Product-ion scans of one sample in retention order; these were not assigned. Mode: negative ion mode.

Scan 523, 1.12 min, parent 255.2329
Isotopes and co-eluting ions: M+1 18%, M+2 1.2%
mz,intensity
110.007,9
114.980,24
118.030,7
123.924,7
128.035,8
138.018,13
154.961,8
165.981,33
176.857,8
185.033,9
237.225,14
240.028,9
240.055,10
255.232,100

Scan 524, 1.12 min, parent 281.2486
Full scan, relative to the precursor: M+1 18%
mz,intensity
108.045,5
126.904,59
131.049,6
133.028,6
149.061,7
149.942,5
183.047,6
183.063,4
218.100,4
223.208,8
239.196,5
241.124,6
254.149,4
281.249,100

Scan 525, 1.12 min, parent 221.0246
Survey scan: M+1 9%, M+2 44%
mz,intensity
78.959,21
93.034,20
107.051,32
110.026,29
121.066,23
126.905,47
137.035,24
149.038,26
160.015,21
161.004,100
161.098,23
179.104,22
181.027,29
182.026,21

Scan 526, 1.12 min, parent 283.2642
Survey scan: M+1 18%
mz,intensity
86.915,2
89.941,6
111.926,2
113.121,2
126.905,30
127.049,5
146.060,6
175.874,8
183.062,3
208.111,2
210.032,6
212.200,3
255.203,4
283.264,100

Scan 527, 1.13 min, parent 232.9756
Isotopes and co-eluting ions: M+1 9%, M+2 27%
mz,intensity
99.007,42
120.013,49
126.033,51
133.967,38
134.045,100
135.032,49
146.024,81
147.030,46
153.044,35
167.105,26
188.888,29
198.194,32
225.269,31
226.243,26

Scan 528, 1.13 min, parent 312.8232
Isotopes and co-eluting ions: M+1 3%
mz,intensity
126.905,100
227.063,2
255.232,3
271.052,6

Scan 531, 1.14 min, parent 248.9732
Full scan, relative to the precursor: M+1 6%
mz,intensity
83.050,2
99.007,5
112.050,4
119.050,3
120.035,5
121.994,2
126.905,4
134.060,3
137.098,3
160.964,2
162.019,3
164.069,4
206.083,4
248.973,100

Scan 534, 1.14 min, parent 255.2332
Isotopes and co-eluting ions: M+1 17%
mz,intensity
106.067,5
109.032,4
110.026,8
133.068,6
153.073,4
165.980,22
170.020,4
173.056,5
180.115,4
181.162,4
184.140,6
185.063,5
187.038,4
255.233,100

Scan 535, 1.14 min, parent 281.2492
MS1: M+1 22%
mz,intensity
85.864,4
107.023,8
126.905,47
128.038,5
187.127,6
197.986,8
204.989,7
205.131,6
212.206,6
215.084,6
225.045,10
238.054,10
253.812,8
281.248,100

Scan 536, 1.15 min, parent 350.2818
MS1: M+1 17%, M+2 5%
mz,intensity
112.051,100
116.058,8
149.058,8
169.061,8
183.016,8
187.044,8
187.064,13
203.147,19
224.138,10
230.065,11
255.239,13
268.066,13
322.133,8
350.278,43

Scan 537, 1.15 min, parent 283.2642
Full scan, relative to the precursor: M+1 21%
mz,intensity
117.021,4
123.075,2
126.903,28
138.093,2
148.062,3
148.181,2
157.050,2
193.907,3
197.048,3
239.125,6
240.036,2
254.227,2
257.008,4
283.264,100

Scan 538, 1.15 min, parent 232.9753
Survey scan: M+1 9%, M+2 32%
mz,intensity
75.024,42
79.016,23
79.052,27
89.012,42
111.125,23
114.935,100
122.857,19
146.026,92
148.045,26
173.943,35
178.186,26
189.125,37
201.918,27
222.221,20

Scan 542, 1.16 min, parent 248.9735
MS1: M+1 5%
mz,intensity
79.957,3
97.064,9
99.080,5
101.005,4
116.908,3
119.026,6
123.048,4
126.905,4
136.055,4
163.023,4
166.054,7
192.083,4
219.986,3
248.973,100

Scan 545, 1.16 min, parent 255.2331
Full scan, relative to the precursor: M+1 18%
mz,intensity
71.012,4
114.940,6
134.001,5
135.008,6
164.035,5
165.980,9
173.049,6
174.031,5
189.015,4
211.207,5
212.109,6
222.973,5
227.921,7
255.232,100

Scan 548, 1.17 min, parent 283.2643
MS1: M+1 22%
mz,intensity
85.029,5
99.044,4
108.045,5
126.020,6
126.904,49
139.050,4
151.020,5
151.121,6
173.051,4
216.005,5
216.993,5
227.165,5
239.054,4
283.264,100

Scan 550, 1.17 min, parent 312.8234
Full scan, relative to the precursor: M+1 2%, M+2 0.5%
mz,intensity
126.905,100
227.061,3
255.234,4
271.051,4

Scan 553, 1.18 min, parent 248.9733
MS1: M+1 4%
mz,intensity
99.054,5
113.097,3
118.032,3
120.044,4
121.066,3
126.904,6
127.897,4
129.938,4
138.053,4
147.009,5
162.016,3
163.999,3
176.033,4
248.974,100

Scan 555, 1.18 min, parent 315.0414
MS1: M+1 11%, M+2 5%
mz,intensity
142.009,9
172.015,8
173.998,14
185.052,17
199.032,13
202.012,8
211.033,9
227.060,33
228.064,11
255.234,44
257.032,8
271.050,52
272.057,10
315.039,100

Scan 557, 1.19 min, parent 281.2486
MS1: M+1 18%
mz,intensity
124.003,6
126.907,31
126.921,4
127.122,4
148.055,5
155.967,3
165.046,4
173.043,4
205.984,7
214.023,5
238.052,5
239.240,4
266.872,3
281.249,100

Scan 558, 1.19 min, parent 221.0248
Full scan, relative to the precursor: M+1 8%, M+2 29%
mz,intensity
78.959,54
93.035,46
94.032,45
123.902,100
126.904,99
133.067,55
136.007,52
139.005,72
141.017,48
142.022,48
162.019,53
163.002,67
179.046,61
189.067,49

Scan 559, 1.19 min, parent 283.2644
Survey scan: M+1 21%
mz,intensity
101.997,2
126.904,15
126.948,2
127.042,4
135.005,3
160.013,3
163.039,2
203.028,2
210.051,2
215.044,4
238.051,3
239.086,2
241.138,2
283.264,100

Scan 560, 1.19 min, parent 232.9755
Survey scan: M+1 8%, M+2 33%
mz,intensity
87.983,43
116.901,51
119.012,48
122.029,31
134.046,65
135.016,26
140.008,33
146.022,24
147.009,66
148.007,100
148.115,29
162.022,29
163.110,52
174.055,50

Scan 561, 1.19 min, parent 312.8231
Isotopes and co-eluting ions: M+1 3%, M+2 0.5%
mz,intensity
126.905,100
227.061,2
255.231,3
271.053,7

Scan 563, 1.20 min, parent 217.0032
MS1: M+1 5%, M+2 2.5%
mz,intensity
83.930,62
91.018,100
99.925,47
112.993,60
117.013,95
118.992,92
132.046,67
148.040,69
161.002,98
173.014,77
173.036,79
173.206,47
176.071,67
177.037,64

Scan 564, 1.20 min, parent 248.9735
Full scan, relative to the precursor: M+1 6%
mz,intensity
105.034,4
110.024,6
115.051,5
123.903,3
130.943,7
149.010,3
158.040,5
179.045,4
204.074,3
206.017,4
207.078,4
222.050,4
235.038,6
248.974,100

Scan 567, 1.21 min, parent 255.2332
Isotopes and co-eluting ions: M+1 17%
mz,intensity
112.052,7
113.023,10
118.024,6
119.014,5
121.031,8
135.009,9
136.949,10
136.984,4
159.022,7
178.962,4
179.035,5
196.915,7
245.736,4
255.234,100

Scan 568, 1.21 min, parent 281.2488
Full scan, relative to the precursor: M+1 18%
mz,intensity
112.051,9
126.906,21
146.058,7
156.045,7
205.222,6
207.026,5
212.206,8
213.039,9
222.086,12
225.041,5
240.078,7
243.033,6
260.996,5
281.250,100

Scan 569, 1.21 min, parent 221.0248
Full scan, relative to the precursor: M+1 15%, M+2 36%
mz,intensity
78.959,50
93.035,39
93.046,28
106.980,36
107.048,40
109.003,30
118.993,100
125.898,54
126.905,62
135.046,28
137.036,54
147.007,30
161.004,94
162.069,34

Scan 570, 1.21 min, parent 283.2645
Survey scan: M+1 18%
mz,intensity
114.938,4
123.008,8
124.007,6
126.905,21
142.063,5
143.040,7
158.074,4
173.027,4
182.035,3
182.184,7
217.874,6
242.065,3
250.038,4
283.264,100

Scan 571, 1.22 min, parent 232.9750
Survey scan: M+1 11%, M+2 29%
mz,intensity
107.035,14
108.054,13
112.932,16
116.929,16
134.046,22
146.025,100
147.006,22
147.027,19
147.045,15
148.012,46
161.038,24
163.985,16
165.052,15
175.962,16

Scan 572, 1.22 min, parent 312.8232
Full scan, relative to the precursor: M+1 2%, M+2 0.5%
mz,intensity
126.905,100
126.977,2
255.236,3
271.052,5

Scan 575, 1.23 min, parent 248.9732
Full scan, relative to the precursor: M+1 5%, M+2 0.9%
mz,intensity
85.029,4
99.081,4
122.022,3
124.038,3
134.023,4
135.022,3
146.023,4
147.949,4
161.001,3
162.022,4
209.120,3
212.073,4
218.017,6
248.973,100

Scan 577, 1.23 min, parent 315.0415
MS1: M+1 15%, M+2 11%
mz,intensity
126.905,20
129.001,8
169.078,12
172.017,10
173.045,9
199.030,20
227.063,32
255.232,47
256.238,15
270.173,10
271.052,70
273.186,8
289.054,8
315.043,100

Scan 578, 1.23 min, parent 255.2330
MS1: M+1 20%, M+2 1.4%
mz,intensity
78.958,4
84.016,5
107.075,6
112.003,6
129.051,8
135.021,4
163.999,9
186.066,3
187.018,6
190.133,4
214.065,6
222.042,3
238.862,4
255.232,100

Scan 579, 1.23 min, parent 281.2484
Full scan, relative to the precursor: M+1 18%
mz,intensity
105.956,11
112.085,11
116.037,7
118.029,8
121.067,7
126.905,38
151.037,8
165.053,7
183.057,8
184.170,10
208.059,8
215.019,5
253.051,5
281.249,100

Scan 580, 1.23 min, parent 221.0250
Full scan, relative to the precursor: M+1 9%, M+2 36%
mz,intensity
82.974,29
110.072,37
118.992,45
119.014,31
121.029,20
123.901,46
126.905,100
135.019,25
137.038,26
148.053,20
149.009,21
149.131,21
163.038,28
178.982,23

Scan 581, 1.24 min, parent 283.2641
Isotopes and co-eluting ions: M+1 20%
mz,intensity
117.036,4
121.064,4
122.061,3
124.041,2
126.905,35
136.951,3
148.051,3
165.006,3
179.071,2
194.060,5
197.812,6
214.050,5
239.150,3
283.265,100

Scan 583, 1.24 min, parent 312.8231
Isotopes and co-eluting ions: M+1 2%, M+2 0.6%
mz,intensity
126.904,100
199.030,3
255.233,2
271.053,8

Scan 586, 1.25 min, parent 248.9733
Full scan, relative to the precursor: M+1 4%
mz,intensity
93.035,4
121.027,5
126.904,4
132.045,4
133.030,4
135.065,3
139.042,2
145.968,6
162.019,4
165.038,4
176.035,2
200.075,3
204.857,4
248.973,100

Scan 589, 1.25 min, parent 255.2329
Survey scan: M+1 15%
mz,intensity
78.957,4
79.977,3
131.046,5
154.034,3
161.016,4
167.975,3
167.988,4
178.042,5
200.045,3
210.083,3
210.895,5
232.855,3
237.222,4
255.233,100

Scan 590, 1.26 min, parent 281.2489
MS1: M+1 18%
mz,intensity
78.958,9
97.892,6
126.905,47
135.043,10
157.041,10
177.030,9
180.062,10
196.963,7
206.102,5
221.012,6
238.050,11
241.041,8
254.118,8
281.249,100

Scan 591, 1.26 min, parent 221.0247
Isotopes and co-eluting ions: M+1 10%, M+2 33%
mz,intensity
78.960,58
95.028,41
117.014,48
118.993,100
122.034,36
124.038,42
125.013,44
126.904,69
136.054,83
149.983,50
151.998,57
154.062,54
161.003,44
179.047,53

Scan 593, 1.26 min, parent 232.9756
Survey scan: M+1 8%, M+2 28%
mz,intensity
83.048,56
115.941,63
120.922,43
123.082,45
132.012,79
136.862,69
137.095,100
146.024,66
148.009,59
160.042,61
165.128,78
175.958,62
202.014,64
220.007,45

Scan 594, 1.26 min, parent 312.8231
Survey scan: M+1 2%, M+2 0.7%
mz,intensity
126.905,100
255.232,3
271.051,4

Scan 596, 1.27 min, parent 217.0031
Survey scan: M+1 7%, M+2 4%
mz,intensity
78.959,100
88.947,21
101.025,57
108.046,68
112.993,53
113.996,57
116.927,24
118.995,46
129.095,21
132.085,23
142.995,43
147.046,34
156.984,80
188.085,28

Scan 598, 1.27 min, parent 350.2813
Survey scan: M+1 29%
mz,intensity
112.051,81
117.033,19
149.026,10
162.055,14
212.072,11
230.044,16
250.068,9
252.086,12
259.009,13
264.032,9
278.058,11
287.208,10
309.078,17
350.280,100

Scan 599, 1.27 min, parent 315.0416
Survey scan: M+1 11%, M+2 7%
mz,intensity
126.903,10
131.048,7
164.006,7
170.003,8
199.031,13
212.035,7
225.048,6
227.060,8
255.235,26
256.231,10
257.036,9
271.053,77
272.053,10
315.042,100

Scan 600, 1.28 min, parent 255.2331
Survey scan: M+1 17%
mz,intensity
78.957,4
81.034,3
108.020,3
118.027,3
122.069,5
136.001,5
142.005,3
183.055,3
194.809,3
194.990,4
197.062,3
212.051,4
222.089,4
255.233,100

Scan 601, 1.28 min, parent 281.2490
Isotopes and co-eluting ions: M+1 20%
mz,intensity
87.007,7
91.021,8
118.028,5
126.022,12
126.905,39
139.029,11
140.999,6
141.046,6
153.020,8
165.054,8
182.061,7
184.005,7
277.096,6
281.249,100

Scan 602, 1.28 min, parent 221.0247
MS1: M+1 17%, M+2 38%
mz,intensity
89.016,33
93.032,41
94.037,30
109.042,33
118.993,26
119.034,33
120.010,42
123.901,69
126.905,100
137.033,33
137.052,27
154.061,44
161.003,65
180.032,30

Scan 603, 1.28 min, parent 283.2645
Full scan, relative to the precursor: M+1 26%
mz,intensity
126.905,30
152.071,4
162.047,3
163.039,6
170.062,5
199.085,6
223.073,3
224.025,2
242.080,8
243.048,5
247.773,3
265.253,2
275.017,2
283.264,100

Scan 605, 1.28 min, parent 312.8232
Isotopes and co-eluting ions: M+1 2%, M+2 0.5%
mz,intensity
126.905,100
126.968,2
255.232,2
271.052,6

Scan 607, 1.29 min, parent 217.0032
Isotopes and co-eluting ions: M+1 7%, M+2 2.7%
mz,intensity
96.967,21
116.930,27
118.992,100
119.028,19
145.067,38
146.078,43
149.096,28
150.031,30
156.027,28
156.983,48
161.006,65
174.992,53
191.068,29
204.942,15

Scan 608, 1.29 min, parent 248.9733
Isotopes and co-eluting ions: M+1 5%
mz,intensity
80.965,4
112.933,5
125.898,6
126.905,5
134.024,4
137.984,4
139.015,4
149.024,3
162.020,8
171.067,5
188.011,6
190.048,4
210.068,5
248.973,100

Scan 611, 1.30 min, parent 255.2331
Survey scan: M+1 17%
mz,intensity
99.923,5
112.007,4
152.977,7
158.062,5
158.950,5
165.977,6
167.098,4
171.055,9
173.923,5
189.886,7
194.091,8
227.058,6
238.054,5
255.233,100

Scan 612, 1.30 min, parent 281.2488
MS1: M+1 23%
mz,intensity
126.905,100
126.987,6
134.980,5
155.046,10
179.074,7
190.152,8
205.071,8
237.056,10
238.052,6
241.064,5
245.096,6
263.756,9
263.853,6
281.249,81

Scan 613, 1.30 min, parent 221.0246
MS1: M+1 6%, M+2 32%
mz,intensity
81.034,68
83.012,45
93.034,100
106.065,45
110.024,78
123.900,53
124.007,77
126.904,96
149.036,90
151.110,46
154.066,49
163.016,59
178.013,51
204.953,42

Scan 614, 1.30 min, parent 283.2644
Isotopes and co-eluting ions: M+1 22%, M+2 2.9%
mz,intensity
120.850,2
122.142,2
126.037,4
126.905,46
157.820,3
159.809,4
213.044,3
220.184,3
227.199,5
253.038,4
262.044,3
266.244,2
270.017,2
283.264,100

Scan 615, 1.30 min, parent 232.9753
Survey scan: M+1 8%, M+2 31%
mz,intensity
75.023,100
89.978,70
131.969,79
134.047,80
135.035,55
137.038,53
145.008,76
148.004,76
160.892,91
162.017,67
163.040,80
167.998,44
188.987,52
190.015,69

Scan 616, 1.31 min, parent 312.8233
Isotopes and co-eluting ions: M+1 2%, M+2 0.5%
mz,intensity
126.905,100
126.975,3
255.233,3
271.052,6

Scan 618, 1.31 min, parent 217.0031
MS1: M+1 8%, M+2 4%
mz,intensity
96.992,27
116.930,59
118.993,100
119.032,29
119.050,34
120.057,48
125.944,45
128.964,46
135.026,26
139.031,41
161.003,87
190.066,53
194.818,30
198.844,31

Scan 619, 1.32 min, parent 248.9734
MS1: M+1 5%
mz,intensity
78.955,4
120.008,3
122.026,4
126.905,5
134.026,4
136.039,3
138.047,2
144.968,3
147.082,3
163.056,2
168.076,3
191.045,2
204.860,3
248.973,100

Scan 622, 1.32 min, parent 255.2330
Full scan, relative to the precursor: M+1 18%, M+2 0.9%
mz,intensity
78.959,15
93.951,6
108.008,8
110.028,7
121.947,6
134.023,12
164.016,5
165.981,9
170.038,9
181.019,11
181.157,5
230.017,8
231.041,8
255.234,100

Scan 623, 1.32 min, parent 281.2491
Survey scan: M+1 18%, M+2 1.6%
mz,intensity
104.882,3
116.974,5
119.048,7
126.904,41
127.075,5
137.072,3
158.856,5
184.065,5
212.201,19
228.277,3
234.269,2
238.051,7
261.265,3
281.247,100

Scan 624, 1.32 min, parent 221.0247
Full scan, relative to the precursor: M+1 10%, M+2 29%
mz,intensity
91.028,69
93.036,83
95.052,48
118.995,78
123.903,65
133.989,30
137.036,100
141.016,68
147.947,33
149.034,36
150.056,46
163.009,39
163.036,63
207.995,35

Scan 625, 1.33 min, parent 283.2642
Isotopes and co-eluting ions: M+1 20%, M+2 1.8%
mz,intensity
120.046,6
122.027,6
126.904,28
147.997,7
161.023,4
166.060,5
181.084,8
185.010,6
206.069,4
225.149,5
227.202,8
238.060,5
239.240,4
283.264,100

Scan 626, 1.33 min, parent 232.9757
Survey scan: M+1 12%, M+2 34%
mz,intensity
78.958,26
101.026,30
114.936,25
131.862,16
134.867,42
146.024,100
148.007,29
154.945,23
162.108,20
172.030,15
193.183,20
194.963,14
205.059,39
222.223,17

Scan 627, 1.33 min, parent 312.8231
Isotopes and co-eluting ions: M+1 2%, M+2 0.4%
mz,intensity
126.905,100
199.031,2
227.063,3
255.232,4
271.052,6

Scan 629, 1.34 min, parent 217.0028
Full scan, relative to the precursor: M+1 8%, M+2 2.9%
mz,intensity
96.969,23
99.926,28
105.029,32
118.993,32
121.037,31
131.033,30
133.052,27
145.064,27
145.948,27
159.981,29
161.005,100
161.069,25
166.040,24
203.029,24

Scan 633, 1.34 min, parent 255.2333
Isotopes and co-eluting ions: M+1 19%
mz,intensity
111.007,6
116.926,6
146.064,5
154.045,6
158.027,6
158.083,5
178.958,4
178.991,5
183.057,4
194.938,4
202.016,4
214.031,5
229.029,5
255.232,100

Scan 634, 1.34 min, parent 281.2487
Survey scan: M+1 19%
mz,intensity
116.930,7
126.905,46
136.026,12
136.053,6
175.020,7
179.051,9
182.046,6
209.046,10
225.190,7
237.064,7
252.206,6
265.105,8
266.262,6
281.247,100

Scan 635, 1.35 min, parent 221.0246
mz,intensity
78.958,100
79.959,41
109.039,62
110.023,52
118.993,51
122.023,37
123.900,54
126.902,49
140.072,26
149.010,70
155.036,32
161.001,81
163.999,41
181.026,40

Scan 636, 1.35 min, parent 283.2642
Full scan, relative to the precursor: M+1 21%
mz,intensity
92.027,4
120.022,8
125.944,4
126.905,30
143.945,7
160.043,4
167.111,6
199.076,4
212.202,6
223.207,4
226.040,4
241.048,5
265.255,6
283.263,100

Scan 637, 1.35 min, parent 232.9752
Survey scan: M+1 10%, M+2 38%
mz,intensity
93.030,32
120.043,64
131.971,94
132.053,60
133.008,48
134.044,40
134.861,36
135.035,26
137.003,100
146.029,40
146.063,29
148.007,38
192.016,48
215.058,40

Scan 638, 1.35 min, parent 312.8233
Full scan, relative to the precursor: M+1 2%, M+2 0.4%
mz,intensity
126.905,100
199.030,2
255.233,3
271.052,4

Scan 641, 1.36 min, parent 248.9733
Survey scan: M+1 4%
mz,intensity
79.061,1
89.025,3
90.033,4
113.061,4
120.047,2
121.028,3
125.081,2
129.935,5
147.007,5
161.143,2
183.107,2
186.772,2
238.749,1
248.973,100

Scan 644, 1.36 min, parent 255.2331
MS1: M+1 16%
mz,intensity
78.957,7
83.008,7
118.028,6
125.034,9
141.074,6
153.031,6
159.878,5
163.017,8
175.794,5
217.830,4
219.899,9
237.229,11
238.182,8
255.233,100

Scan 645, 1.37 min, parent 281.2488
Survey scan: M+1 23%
mz,intensity
93.035,9
97.066,21
112.004,15
126.906,67
145.063,8
157.060,8
160.191,6
163.041,8
184.005,8
219.053,7
238.051,14
241.068,6
255.116,5
281.248,100

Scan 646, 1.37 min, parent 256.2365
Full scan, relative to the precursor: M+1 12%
mz,intensity
78.958,88
95.013,70
100.004,83
115.031,79
133.019,65
134.045,100
136.003,98
138.018,56
155.975,51
177.065,86
180.053,91
180.155,57
182.010,65
199.136,57

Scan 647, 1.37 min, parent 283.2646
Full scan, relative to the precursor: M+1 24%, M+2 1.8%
mz,intensity
91.021,3
105.069,4
111.082,3
126.905,32
134.037,4
143.991,2
153.008,2
176.804,2
179.051,4
205.085,4
227.204,4
253.809,4
255.038,3
283.265,100

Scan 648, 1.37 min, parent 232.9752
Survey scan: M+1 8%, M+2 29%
mz,intensity
86.988,47
91.045,37
92.026,61
113.111,25
131.050,34
145.007,26
146.025,100
147.011,70
147.032,39
148.014,21
148.030,27
189.071,25
191.978,31
205.123,24

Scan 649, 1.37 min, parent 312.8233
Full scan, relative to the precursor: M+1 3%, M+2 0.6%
mz,intensity
126.905,100
126.970,2
150.022,3
255.233,6
271.052,7
272.055,2

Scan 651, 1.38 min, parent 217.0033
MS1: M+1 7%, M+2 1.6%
mz,intensity
78.959,82
85.027,35
97.970,58
129.023,44
132.023,55
132.045,44
133.019,41
156.980,100
159.049,80
161.003,56
173.014,53
174.993,64
177.040,38
202.086,51

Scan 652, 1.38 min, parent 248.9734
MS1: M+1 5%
mz,intensity
77.040,7
108.011,5
113.045,6
114.018,4
126.902,9
130.944,8
132.028,5
135.080,5
137.027,5
137.046,5
146.020,5
193.099,8
221.074,6
248.973,100

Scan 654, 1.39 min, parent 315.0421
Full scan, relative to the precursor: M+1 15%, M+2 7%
mz,intensity
122.026,9
126.903,10
172.019,20
174.000,19
183.787,11
185.014,11
185.048,19
199.030,14
200.910,9
227.061,14
255.234,43
271.052,72
272.060,11
315.042,100

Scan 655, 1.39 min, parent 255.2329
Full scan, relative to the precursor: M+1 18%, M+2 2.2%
mz,intensity
78.959,6
109.031,6
131.872,4
134.051,3
156.010,4
177.032,6
191.892,3
196.062,3
218.907,3
221.265,3
228.065,5
241.305,3
246.190,5
255.234,100

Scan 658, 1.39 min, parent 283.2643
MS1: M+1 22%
mz,intensity
78.957,5
102.055,3
107.015,3
109.066,3
109.947,3
126.904,32
172.057,4
174.835,5
179.069,3
190.036,3
210.190,4
240.077,6
242.095,3
283.263,100

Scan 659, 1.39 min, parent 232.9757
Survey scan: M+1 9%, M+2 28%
mz,intensity
78.961,27
91.018,30
94.030,44
118.031,39
123.047,25
132.970,23
133.096,31
136.862,35
143.051,34
146.025,100
147.009,51
188.987,28
205.039,26
211.205,20

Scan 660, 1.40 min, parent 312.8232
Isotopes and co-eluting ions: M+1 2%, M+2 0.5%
mz,intensity
126.905,100
173.997,2
255.234,4
271.052,9

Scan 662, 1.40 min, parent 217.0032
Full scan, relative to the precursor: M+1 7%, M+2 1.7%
mz,intensity
75.947,19
82.029,30
85.030,31
93.033,32
114.926,23
118.992,67
131.035,37
131.062,39
135.054,31
145.011,38
149.025,36
157.126,25
161.005,100
173.009,60

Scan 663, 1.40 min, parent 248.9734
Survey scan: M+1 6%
mz,intensity
105.935,2
125.149,2
136.015,6
136.963,4
141.990,2
146.813,2
151.027,3
161.875,2
164.056,5
201.898,4
206.049,4
216.762,2
245.858,2
248.973,100

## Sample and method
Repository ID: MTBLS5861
